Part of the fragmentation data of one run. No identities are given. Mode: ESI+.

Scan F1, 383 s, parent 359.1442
149.0023 <2> | 149.0241 <20> | 150.0262 <2> | 155.0703 <2> | 245.0799 <3>
247.0209 <2> | 275.1553 <1> | 301.1100 <1> | 301.1404 <4> | 303.0829 <25>
304.0847 <4> | 305.0901 <1> | 359.1463 <100>

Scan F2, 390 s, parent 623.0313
289.9419 <8> | 290.9253 <6> | 291.9344 <5> | 331.9537 <12> | 333.9459 <5>
351.9562 <10> | 353.9563 <5> | 373.9634 <5> | 393.9676 <21> | 395.9617 <6>
413.9751 <15> | 415.9694 <13> | 455.9854 <22> | 457.9793 <8> | 475.9910 <23>
477.9880 <41> | 478.9794 <5> | 540.0037 <100> | 541.0043 <11> | 558.0135 <33>
559.0170 <5> | 623.0294 <89>

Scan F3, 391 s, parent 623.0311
247.9336 <5> | 274.9315 <5> | 289.9423 <10> | 290.9288 <5> | 291.9401 <7>
329.9565 <5> | 331.9537 <12> | 333.9482 <5> | 351.9587 <12> | 393.9704 <24>
395.9677 <5> | 413.9776 <15> | 415.9738 <17> | 455.9878 <26> | 457.9781 <6>
475.9915 <25> | 477.9878 <47> | 478.9839 <5> | 540.0075 <100> | 541.0084 <11>
558.0171 <33> | 623.0339 <82>

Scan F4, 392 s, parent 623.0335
125.9904 <5> | 287.9467 <4> | 289.9436 <8> | 290.9276 <5> | 329.9583 <6>
331.9543 <16> | 351.9583 <12> | 353.9552 <5> | 373.9633 <5> | 393.9690 <23>
395.9670 <5> | 413.9730 <15> | 415.9696 <15> | 455.9865 <18> | 457.9854 <8>
475.9921 <30> | 477.9875 <38> | 478.9868 <6> | 540.0051 <100> | 541.0063 <12>
558.0159 <35> | 623.0312 <91>

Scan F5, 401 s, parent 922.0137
100.9768 <6> | 295.1490 <5> | 301.1425 <36> | 301.1845 <4> | 302.1480 <6>
303.1909 <4> | 313.1533 <5> | 518.9376 <4> | 644.0140 <6> | 864.7351 <5>
922.0213 <100>

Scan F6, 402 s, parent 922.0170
143.0385 <5> | 222.1908 <5> | 278.9240 <5> | 301.1430 <27> | 302.1544 <9>
303.2343 <5> | 394.7762 <8> | 423.1912 <5> | 559.7203 <7> | 643.9883 <7>
859.0377 <6> | 922.0114 <100>

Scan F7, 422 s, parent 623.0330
269.9359 <5> | 287.9506 <5> | 289.9422 <8> | 291.9400 <5> | 329.9560 <6>
331.9509 <11> | 351.9574 <11> | 353.9524 <4> | 373.9639 <5> | 393.9677 <19>
395.9680 <5> | 413.9756 <14> | 415.9746 <14> | 455.9864 <23> | 457.9834 <8>
475.9927 <27> | 477.9897 <43> | 478.9920 <5> | 540.0054 <100> | 541.0085 <16>
558.0179 <35> | 623.0315 <97>

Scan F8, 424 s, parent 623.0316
125.9916 <5> | 204.9739 <5> | 289.9417 <10> | 291.9350 <5> | 329.9565 <7>
331.9509 <15> | 351.9571 <13> | 353.9551 <7> | 373.9606 <5> | 393.9696 <22>
395.9649 <6> | 413.9766 <18> | 415.9682 <13> | 455.9859 <19> | 457.9831 <7>
475.9926 <26> | 477.9874 <52> | 478.9906 <6> | 540.0051 <100> | 541.0050 <14>
558.0151 <35> | 623.0311 <84>

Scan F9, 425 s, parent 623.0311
269.9347 <5> | 287.9466 <6> | 289.9411 <7> | 290.9288 <5> | 291.9408 <5>
329.9550 <4> | 331.9523 <11> | 351.9586 <10> | 353.9522 <4> | 393.9690 <24>
395.9645 <5> | 413.9745 <13> | 415.9713 <15> | 455.9860 <21> | 457.9772 <6>
475.9928 <22> | 477.9892 <39> | 540.0051 <100> | 541.0062 <12> | 558.0161 <31>
559.0184 <4> | 623.0324 <91>

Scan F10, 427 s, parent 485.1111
149.0106 <2> | 177.0095 <2> | 197.0388 <2> | 215.0409 <2> | 223.0611 <6>
225.0490 <7> | 226.0477 <5> | 227.0393 <4> | 228.0373 <4> | 230.0406 <2>
231.0929 <2> | 281.0492 <2> | 285.0063 <3> | 299.0657 <2> | 300.0425 <2>
301.0589 <11> | 302.0590 <3> | 303.0075 <3> | 303.0719 <2> | 357.0682 <5>
483.3039 <2> | 485.1133 <100>

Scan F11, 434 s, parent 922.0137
103.0524 <4> | 175.0360 <4> | 180.9986 <5> | 184.0381 <5> | 284.8001 <4>
301.1362 <14> | 378.9298 <5> | 397.1522 <6> | 444.2307 <4> | 459.3419 <6>
558.9741 <5> | 568.1345 <5> | 607.2219 <4> | 632.5759 <5> | 830.9754 <4>
922.0106 <100>

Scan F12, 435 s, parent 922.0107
177.9792 <6> | 182.9622 <7> | 184.0263 <8> | 301.1368 <18> | 492.8638 <7>
656.6956 <6> | 681.0760 <7> | 778.8796 <5> | 922.0074 <100>

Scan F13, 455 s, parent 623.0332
287.9467 <11> | 289.9461 <7> | 290.9262 <7> | 309.9426 <6> | 311.9434 <6>
329.9545 <6> | 331.9520 <15> | 351.9503 <11> | 352.9434 <6> | 373.9627 <6>
391.9783 <5> | 393.9651 <25> | 413.9706 <17> | 415.9747 <15> | 455.9869 <20>
457.9784 <7> | 475.9912 <20> | 477.9883 <37> | 540.0062 <100> | 541.0107 <12>
558.0110 <36> | 623.0345 <80>

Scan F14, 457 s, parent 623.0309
125.9909 <7> | 269.9362 <8> | 289.9415 <12> | 290.9276 <6> | 329.9573 <7>
331.9522 <13> | 333.9478 <5> | 351.9578 <12> | 353.9552 <5> | 393.9680 <31>
413.9756 <17> | 415.9723 <15> | 455.9867 <27> | 457.9832 <6> | 475.9937 <26>
477.9885 <39> | 539.9194 <5> | 540.0070 <100> | 541.0106 <13> | 558.0151 <37>
559.0150 <5> | 623.0337 <80>

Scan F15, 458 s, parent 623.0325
125.9902 <6> | 204.9734 <6> | 289.9417 <12> | 290.9265 <7> | 291.9362 <7>
311.9462 <6> | 329.9596 <7> | 331.9513 <15> | 351.9570 <15> | 393.9684 <28>
395.9657 <6> | 413.9754 <18> | 415.9707 <20> | 455.9879 <28> | 457.9838 <8>
475.9951 <32> | 477.9895 <49> | 478.9865 <7> | 540.0063 <100> | 541.0018 <13>
558.0173 <40> | 623.0292 <88>

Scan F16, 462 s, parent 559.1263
223.0638 <55> | 224.0254 <24> | 225.0361 <77> | 225.0587 <87> | 226.0481 <35>
227.0239 <57> | 285.0206 <48> | 287.0093 <55> | 288.0157 <34> | 299.0499 <50>
299.0754 <100> | 300.0527 <45> | 300.0761 <49> | 301.0252 <47> | 302.0626 <32>
306.0073 <25> | 356.0887 <27> | 357.0452 <41> | 357.0727 <29> | 358.0709 <36>
358.1085 <28> | 361.0533 <31>

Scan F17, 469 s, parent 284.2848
97.0974 <69> | 102.0921 <100> | 107.0887 <57> | 109.1021 <65> | 111.0773 <62>
114.0885 <67> | 116.1066 <100> | 143.0583 <54> | 144.1303 <50> | 201.8381 <46>
203.8862 <48> | 213.1596 <46> | 217.8736 <55> | 228.8765 <50> | 233.8524 <50>
238.8616 <47> | 240.2620 <48> | 246.8998 <56> | 247.2489 <47> | 256.8848 <47>
267.9944 <69> | 281.8663 <46>

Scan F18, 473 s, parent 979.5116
159.1103 <5> | 165.0610 <6> | 195.0920 <6> | 288.3219 <7> | 347.0767 <6>
361.2632 <6> | 381.3203 <6> | 400.7168 <8> | 405.1172 <6> | 425.7023 <7>
490.3388 <6> | 652.8323 <6> | 677.1632 <9> | 677.3115 <18> | 677.3388 <16>
678.2880 <6> | 678.3522 <7> | 705.3290 <10> | 705.3666 <9> | 706.3689 <10>
815.4203 <6> | 979.5246 <100>

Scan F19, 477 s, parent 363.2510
107.9633 <4> | 149.0227 <100> | 150.0289 <10> | 167.0342 <4> | 184.8853 <5>
185.0581 <32> | 186.0530 <4> | 203.0681 <30> | 243.0992 <5> | 273.1409 <4>
361.1623 <6>

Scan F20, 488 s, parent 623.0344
289.9467 <8> | 290.9232 <7> | 291.9372 <6> | 329.9542 <5> | 331.9541 <11>
351.9605 <13> | 353.9551 <6> | 373.9619 <5> | 393.9655 <26> | 395.9622 <6>
411.9775 <5> | 413.9770 <13> | 415.9699 <14> | 455.9893 <19> | 457.9859 <7>
475.9933 <25> | 477.9902 <41> | 540.0058 <100> | 541.0099 <14> | 558.0178 <28>
559.0183 <5> | 623.0347 <78>

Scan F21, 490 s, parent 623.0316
247.9336 <5> | 289.9418 <10> | 290.9261 <9> | 329.9567 <7> | 331.9519 <16>
333.9474 <5> | 351.9563 <13> | 373.9638 <5> | 393.9694 <30> | 395.9672 <5>
413.9761 <16> | 414.9622 <5> | 415.9715 <15> | 455.9900 <21> | 457.9814 <7>
475.9930 <28> | 477.9883 <43> | 478.9895 <7> | 540.0062 <100> | 541.0076 <13>
558.0152 <33> | 623.0328 <86>

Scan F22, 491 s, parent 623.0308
245.9365 <5> | 289.9438 <10> | 290.9288 <4> | 329.9547 <6> | 331.9524 <13>
351.9612 <9> | 352.9449 <5> | 353.9562 <5> | 373.9624 <5> | 391.9767 <5>
393.9689 <26> | 413.9740 <15> | 415.9721 <13> | 455.9859 <22> | 457.9843 <7>
475.9937 <23> | 477.9870 <42> | 478.9871 <4> | 540.0045 <100> | 541.0096 <12>
558.0162 <36> | 623.0306 <86>

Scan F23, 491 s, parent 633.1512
212.1059 <2> | 223.0635 <6> | 224.0628 <2> | 225.0441 <3> | 225.0635 <6>
226.0396 <2> | 227.0442 <2> | 229.0439 <2> | 283.0013 <2> | 287.0013 <4>
299.0623 <3> | 300.0587 <3> | 301.0604 <8> | 355.0743 <5> | 356.0733 <7>
357.0666 <9> | 358.0800 <3> | 359.0373 <2> | 360.0302 <3> | 361.0289 <4>
483.3816 <2> | 633.1501 <100>

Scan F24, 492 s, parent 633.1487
167.0530 <5> | 223.0614 <11> | 224.0596 <4> | 225.0419 <17> | 226.0398 <4>
227.0382 <6> | 285.0099 <7> | 286.0078 <7> | 287.0045 <7> | 299.0582 <9>
300.0627 <6> | 301.0573 <9> | 302.0567 <3> | 355.0704 <8> | 356.0719 <8>
357.0659 <17> | 358.0702 <7> | 361.0274 <4> | 362.0177 <4> | 373.0903 <3>
374.0815 <3> | 633.1486 <100>

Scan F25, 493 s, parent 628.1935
167.0540 <17> | 223.0621 <91> | 224.0641 <13> | 225.0423 <54> | 226.0434 <10>
266.9978 <9> | 281.0496 <10> | 285.0074 <76> | 286.0101 <13> | 299.0589 <72>
300.0611 <25> | 301.0592 <9> | 303.0183 <20> | 355.0692 <100> | 356.0713 <35>
357.0655 <18> | 359.0282 <32> | 361.0296 <9> | 371.1014 <13> | 372.1004 <8>
373.0863 <12> | 429.0844 <11>

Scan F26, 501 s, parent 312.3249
97.0984 <47> | 102.0720 <48> | 102.0929 <100> | 103.1106 <42> | 114.0660 <35>
116.0831 <34> | 116.1075 <62> | 130.1283 <35> | 139.1430 <43> | 151.1456 <41>
158.1595 <92> | 172.1735 <46> | 184.9015 <46> | 200.1888 <38> | 201.1944 <40>
214.1997 <61> | 219.9038 <32> | 220.8413 <40> | 242.2459 <48> | 279.1634 <43>
293.2801 <38> | 310.2608 <32>

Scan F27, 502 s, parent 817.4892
109.0256 <14> | 115.0403 <12> | 150.1118 <12> | 173.1177 <12> | 174.1230 <16>
185.0331 <13> | 243.0747 <32> | 281.0662 <12> | 284.7736 <11> | 331.2109 <18>
332.2260 <16> | 337.1392 <12> | 394.2794 <13> | 493.2662 <16> | 515.1771 <16>
515.2474 <100> | 516.2534 <32> | 543.2194 <26> | 543.2719 <69> | 543.3306 <19>
544.2640 <28> | 544.3773 <13>

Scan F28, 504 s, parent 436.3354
98.0712 <5> | 100.0761 <5> | 106.0739 <5> | 121.0278 <4> | 148.9695 <15>
149.0228 <100> | 150.0016 <8> | 150.0278 <13> | 152.1058 <4> | 167.0352 <9>
169.0320 <4> | 202.9887 <4> | 278.0377 <4> | 280.0981 <6> | 294.0920 <4>
353.1539 <4> | 433.2647 <5>

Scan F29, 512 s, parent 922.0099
111.0826 <66> | 154.0173 <72> | 164.0851 <52> | 164.1206 <60> | 190.8933 <79>
197.0749 <86> | 207.1035 <49> | 239.8815 <49> | 257.9499 <52> | 284.8058 <100>
302.8111 <50> | 315.1802 <67> | 405.2311 <57> | 443.7945 <56> | 446.1422 <60>
549.3170 <55> | 593.3723 <49> | 657.2972 <65> | 677.9612 <52>

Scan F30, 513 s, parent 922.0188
159.8276 <79> | 273.0133 <77> | 275.1116 <100> | 343.7720 <77> | 377.1764 <93>
447.3451 <91> | 493.3586 <87> | 547.6176 <93> | 668.5292 <99>

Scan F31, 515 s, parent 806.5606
167.0490 <6> | 184.0749 <100> | 185.0398 <7> | 185.0651 <14> | 185.0936 <11>
186.0502 <6> | 186.0901 <8> | 197.0079 <6> | 207.1217 <7> | 219.1619 <6>
233.1874 <6> | 283.1420 <7> | 284.7881 <5> | 289.2048 <7> | 322.1486 <6>
327.1174 <7> | 328.8708 <6> | 405.9785 <6> | 447.3804 <7> | 550.2645 <6>
586.7473 <6> | 609.3232 <6>

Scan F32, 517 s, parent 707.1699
153.0126 <34> | 177.1082 <30> | 193.1874 <31> | 207.0209 <38> | 211.0727 <42>
223.0456 <30> | 223.0975 <32> | 224.9920 <30> | 239.0762 <32> | 255.1031 <31>
285.7985 <32> | 285.9979 <52> | 297.0656 <37> | 301.0496 <69> | 308.1172 <35>
319.1298 <35> | 333.1250 <32> | 356.9648 <35> | 357.0592 <100> | 358.0626 <47>
361.0041 <33> | 362.0206 <30>

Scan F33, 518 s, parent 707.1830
223.0493 <5> | 224.0664 <3> | 225.0558 <5> | 226.0423 <4> | 285.0044 <5>
286.0200 <6> | 287.0099 <6> | 299.0516 <5> | 300.0696 <5> | 301.0460 <3>
303.0015 <3> | 355.0443 <4> | 355.0833 <7> | 356.0847 <6> | 357.0652 <7>
359.0325 <4> | 360.0030 <3> | 360.0303 <4> | 360.9743 <3> | 361.0382 <4>
375.0721 <3> | 707.1901 <100>

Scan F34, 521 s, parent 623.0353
274.9295 <4> | 289.9444 <6> | 291.9419 <4> | 331.9551 <12> | 351.9590 <8>
353.9539 <4> | 393.9655 <24> | 395.9701 <5> | 413.9765 <13> | 415.9699 <13>
455.9841 <21> | 457.9791 <7> | 475.9907 <20> | 477.9857 <38> | 478.9837 <5>
540.0023 <100> | 541.0087 <11> | 558.0115 <30> | 559.0135 <4> | 623.0264 <92>

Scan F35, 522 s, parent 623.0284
125.9892 <6> | 267.9505 <6> | 269.9400 <9> | 289.9449 <11> | 291.9439 <8>
311.9480 <7> | 331.9541 <15> | 333.9495 <7> | 351.9661 <13> | 353.9487 <8>
393.9733 <28> | 413.9717 <14> | 415.9815 <14> | 416.9624 <6> | 455.9841 <23>
458.0031 <13> | 476.0005 <33> | 477.9157 <10> | 477.9920 <45> | 540.0211 <100>
541.0213 <13> | 558.0271 <35>

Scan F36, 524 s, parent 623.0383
269.9382 <5> | 287.9450 <4> | 289.9445 <9> | 290.9256 <5> | 291.9415 <4>
331.9509 <13> | 349.9712 <5> | 351.9554 <10> | 352.9314 <5> | 353.9513 <5>
373.9635 <7> | 393.9707 <25> | 413.9724 <17> | 415.9693 <14> | 455.9836 <21>
457.9796 <7> | 475.9878 <19> | 477.9862 <43> | 478.9855 <6> | 540.0021 <100>
541.0064 <12> | 558.0145 <32>

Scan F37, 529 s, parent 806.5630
107.9675 <5> | 110.0738 <5> | 115.0912 <6> | 117.0917 <9> | 169.0527 <5>
175.1404 <4> | 176.0107 <4> | 184.0307 <11> | 184.0760 <100> | 185.0426 <9>
185.0833 <11> | 190.8571 <5> | 190.9037 <6> | 192.9078 <4> | 219.0153 <5>
233.1326 <5> | 233.1677 <7> | 275.1652 <5> | 298.2040 <4> | 327.0717 <5>
329.1858 <6> | 449.3645 <5>

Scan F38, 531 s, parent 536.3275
147.1111 <6> | 253.0367 <76> | 254.0346 <6> | 271.0431 <5> | 282.2732 <15>
309.1003 <92> | 310.0927 <16> | 327.1170 <8> | 365.1622 <100> | 366.1546 <18>
367.1687 <5> | 383.1812 <6> | 421.2038 <7> | 421.2358 <8> | 422.2369 <5>
499.2650 <4> | 499.2784 <6>

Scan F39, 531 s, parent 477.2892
147.1174 <16> | 253.0397 <100> | 254.0465 <16> | 271.0545 <7> | 309.1012 <56>
310.1026 <4> | 365.1646 <23> | 366.1582 <5>

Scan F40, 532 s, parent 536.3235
147.1169 <9> | 225.0429 <7> | 252.9387 <6> | 252.9911 <16> | 253.0441 <93>
253.9589 <6> | 254.0466 <8> | 281.2942 <10> | 282.2724 <31> | 309.0175 <10>
309.1035 <100> | 310.0602 <8> | 310.1064 <13> | 327.1209 <9> | 350.1458 <7>
365.1684 <91> | 366.1603 <13> | 383.1809 <7> | 406.1895 <6> | 421.2151 <9>
421.2562 <11> | 499.2791 <8>

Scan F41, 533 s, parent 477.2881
95.0853 <4> | 107.0849 <4> | 147.1198 <7> | 161.1305 <4> | 162.8938 <4>
172.9791 <4> | 177.0110 <5> | 253.0363 <100> | 254.0004 <5> | 254.0404 <14>
292.0991 <5> | 307.0511 <4> | 308.9967 <4> | 309.1022 <28> | 310.0639 <5>
310.0880 <8> | 327.1122 <4> | 365.1596 <8>

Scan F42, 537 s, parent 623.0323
287.9501 <8> | 289.9428 <10> | 290.9274 <6> | 291.9383 <6> | 331.9539 <11>
333.9466 <5> | 351.9599 <12> | 353.9536 <6> | 373.9663 <6> | 393.9700 <26>
395.9693 <6> | 413.9743 <20> | 415.9748 <14> | 455.9879 <23> | 457.9797 <8>
475.9916 <23> | 477.9905 <40> | 478.9883 <6> | 540.0061 <100> | 541.0075 <13>
558.0172 <34> | 623.0311 <98>

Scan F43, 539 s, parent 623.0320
245.9347 <5> | 269.9331 <6> | 287.9457 <5> | 289.9398 <8> | 291.9387 <6>
331.9522 <17> | 333.9472 <5> | 351.9575 <10> | 353.9531 <6> | 371.9644 <5>
393.9669 <23> | 413.9721 <18> | 415.9714 <15> | 455.9853 <21> | 457.9799 <6>
475.9937 <22> | 477.9893 <41> | 478.9795 <5> | 540.0052 <100> | 541.0070 <13>
558.0165 <27> | 623.0331 <72>

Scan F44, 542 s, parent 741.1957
147.0583 <6> | 149.0520 <9> | 167.0525 <42> | 168.0637 <7> | 190.9017 <6>
221.0865 <11> | 225.0419 <23> | 226.0515 <6> | 239.0954 <23> | 241.0915 <8>
281.0513 <16> | 285.0076 <10> | 299.0604 <100> | 300.0626 <16> | 301.0602 <13>
302.0599 <8> | 344.9783 <15> | 346.9816 <10> | 355.0582 <11> | 359.0258 <48>
360.0252 <10> | 415.0317 <7>

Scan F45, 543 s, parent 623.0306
269.9361 <7> | 274.9272 <5> | 287.9491 <5> | 289.9415 <7> | 290.9276 <6>
331.9530 <12> | 351.9573 <10> | 352.9402 <5> | 353.9475 <5> | 373.9590 <5>
393.9690 <30> | 413.9742 <17> | 415.9704 <14> | 455.9877 <19> | 457.9856 <5>
475.9935 <20> | 477.9872 <39> | 478.9883 <6> | 540.0056 <100> | 541.0078 <10>
558.0154 <31> | 623.0314 <69>

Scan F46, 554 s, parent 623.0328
269.9369 <5> | 289.9411 <10> | 290.9271 <7> | 331.9518 <10> | 333.9441 <6>
351.9572 <13> | 373.9642 <5> | 391.9675 <5> | 393.9691 <28> | 395.9664 <6>
411.9795 <5> | 413.9803 <17> | 415.9706 <13> | 455.9854 <22> | 457.9836 <7>
475.9897 <22> | 477.9894 <36> | 540.0041 <100> | 541.0098 <9> | 558.0156 <40>
559.0143 <6> | 623.0313 <83>

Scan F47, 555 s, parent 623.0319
125.9917 <6> | 287.9423 <5> | 289.9430 <12> | 291.9402 <5> | 309.9482 <5>
329.9597 <6> | 331.9540 <10> | 349.9639 <5> | 351.9600 <11> | 353.9579 <7>
393.9679 <17> | 413.9774 <21> | 415.9733 <14> | 455.9878 <23> | 457.9849 <9>
475.9914 <20> | 477.9885 <47> | 478.9882 <5> | 540.0066 <100> | 541.0129 <11>
558.0197 <33> | 623.0319 <83>

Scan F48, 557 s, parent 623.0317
125.9870 <7> | 274.9276 <6> | 289.9342 <9> | 290.9312 <7> | 331.9510 <14>
333.9532 <6> | 351.9607 <11> | 353.9566 <7> | 373.9612 <7> | 393.9682 <27>
395.9641 <6> | 413.9814 <16> | 415.9768 <18> | 455.9910 <19> | 457.9812 <6>
475.9947 <22> | 477.9936 <48> | 478.9948 <9> | 540.0057 <100> | 541.0073 <13>
558.0200 <32> | 623.0384 <88>

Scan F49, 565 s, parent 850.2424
167.0536 <8> | 223.0648 <33> | 225.0384 <15> | 285.0074 <16> | 297.0773 <14>
299.0548 <19> | 299.0765 <24> | 300.0666 <15> | 303.0296 <9> | 355.0699 <100>
356.0636 <29> | 356.9936 <9> | 357.0575 <12> | 358.0624 <9> | 359.0265 <51>
360.0263 <11> | 371.1006 <19> | 373.0649 <10> | 429.0861 <20> | 430.0864 <9>
445.1154 <16> | 446.1198 <9>

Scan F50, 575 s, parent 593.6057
253.1013 <4> | 308.2440 <4> | 309.2852 <9> | 309.3013 <10> | 309.3341 <15>
310.3154 <100> | 311.2283 <5> | 311.3274 <38> | 312.3268 <14> | 327.3336 <18>
327.3516 <22> | 328.3030 <6> | 328.3450 <8> | 355.3904 <6> | 386.1346 <5>
473.2771 <4> | 523.1735 <4>

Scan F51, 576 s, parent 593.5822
95.0942 <4> | 282.2621 <7> | 309.3266 <24> | 310.1766 <4> | 310.2177 <10>
310.3077 <100> | 311.2884 <11> | 311.3259 <21> | 327.3334 <25> | 338.3396 <5>

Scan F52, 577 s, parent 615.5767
124.0989 <3> | 134.0497 <2> | 138.1104 <3> | 149.0370 <2> | 178.0939 <3>
191.0078 <3> | 201.0317 <3> | 222.9814 <4> | 223.0506 <2> | 233.0191 <2>
284.8313 <3> | 312.3452 <2> | 326.2996 <3> | 352.3096 <3> | 371.2870 <2>
381.2681 <3> | 406.9679 <2> | 615.5715 <100>

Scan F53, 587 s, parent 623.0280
269.9355 <15> | 331.9826 <16> | 351.9375 <16> | 351.9624 <12> | 393.9611 <18>
413.9946 <13> | 415.9776 <13> | 455.9911 <15> | 457.9803 <13> | 475.9787 <39>
476.0299 <16> | 477.9182 <16> | 477.9727 <34> | 477.9990 <29> | 478.9838 <13>
539.9393 <43> | 539.9938 <100> | 540.9692 <17> | 541.0114 <13> | 557.9985 <30>
558.0336 <26> | 623.0331 <89>

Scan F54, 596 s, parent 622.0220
125.9936 <18> | 287.9557 <25> | 288.9613 <16> | 331.9568 <22> | 333.9597 <14>
373.9875 <14> | 393.9750 <48> | 394.0087 <23> | 395.9842 <14> | 413.9919 <21>
415.9811 <28> | 416.0124 <25> | 455.9973 <29> | 475.9836 <41> | 476.0563 <18>
477.9596 <39> | 477.9969 <46> | 478.0640 <23> | 539.8688 <14> | 540.0089 <100>
541.0118 <17> | 558.0097 <37>

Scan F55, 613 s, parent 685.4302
104.9821 <6> | 123.0397 <8> | 135.0070 <6> | 146.1090 <6> | 162.0111 <5>
175.0368 <9> | 184.9704 <6> | 188.9730 <5> | 209.0728 <11> | 211.0954 <6>
222.9601 <6> | 249.1124 <9> | 270.9642 <6> | 279.1581 <6> | 350.1481 <6>
364.2912 <5> | 378.2346 <6> | 531.1060 <6> | 563.3868 <7> | 614.3743 <6>
681.5631 <5> | 685.4352 <100>

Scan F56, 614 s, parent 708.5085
383.1432 <4> | 439.2016 <24> | 440.2079 <6> | 495.1821 <6> | 495.2637 <83>
496.2620 <20> | 497.2770 <7> | 551.3237 <100> | 552.2241 <4> | 552.3331 <36>
553.3428 <5> | 607.3915 <91> | 608.3992 <32> | 609.3955 <9> | 663.3338 <5>
663.4508 <48> | 664.4557 <17> | 665.4648 <5>

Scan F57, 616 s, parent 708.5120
439.2041 <24> | 440.2026 <8> | 495.2628 <100> | 496.2690 <30> | 497.2708 <7>
551.3273 <90> | 552.3306 <37> | 553.3161 <5> | 607.3857 <77> | 608.3932 <31>
609.3992 <6> | 663.4517 <36> | 664.4521 <17>

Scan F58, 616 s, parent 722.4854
439.2083 <4> | 495.2698 <21> | 496.2719 <9> | 551.3258 <22> | 552.3280 <6>
607.3895 <19> | 608.3894 <6> | 663.4557 <9> | 685.4371 <100> | 686.4323 <7>

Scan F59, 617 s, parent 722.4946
134.9981 <6> | 224.8642 <5> | 269.0422 <6> | 269.1407 <5> | 281.1375 <6>
308.0364 <5> | 439.2043 <8> | 440.2122 <6> | 495.2561 <32> | 496.2715 <11>
523.9157 <6> | 551.3264 <29> | 552.3074 <12> | 553.3604 <7> | 585.0495 <7>
607.3912 <21> | 608.3729 <10> | 609.3889 <6> | 663.4468 <8> | 685.3772 <25>
685.4357 <100> | 686.4377 <7>

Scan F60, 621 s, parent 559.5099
158.0164 <5> | 181.0740 <5> | 199.0064 <6> | 200.9592 <5> | 205.0426 <8>
221.0711 <5> | 243.8946 <5> | 275.0147 <5> | 289.1730 <5> | 293.0351 <5>
307.9597 <5> | 318.9851 <5> | 325.0102 <5> | 333.1185 <6> | 559.5127 <100>

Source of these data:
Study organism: Coral
MS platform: Q Exactive
Data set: Coral Organelles
Accession: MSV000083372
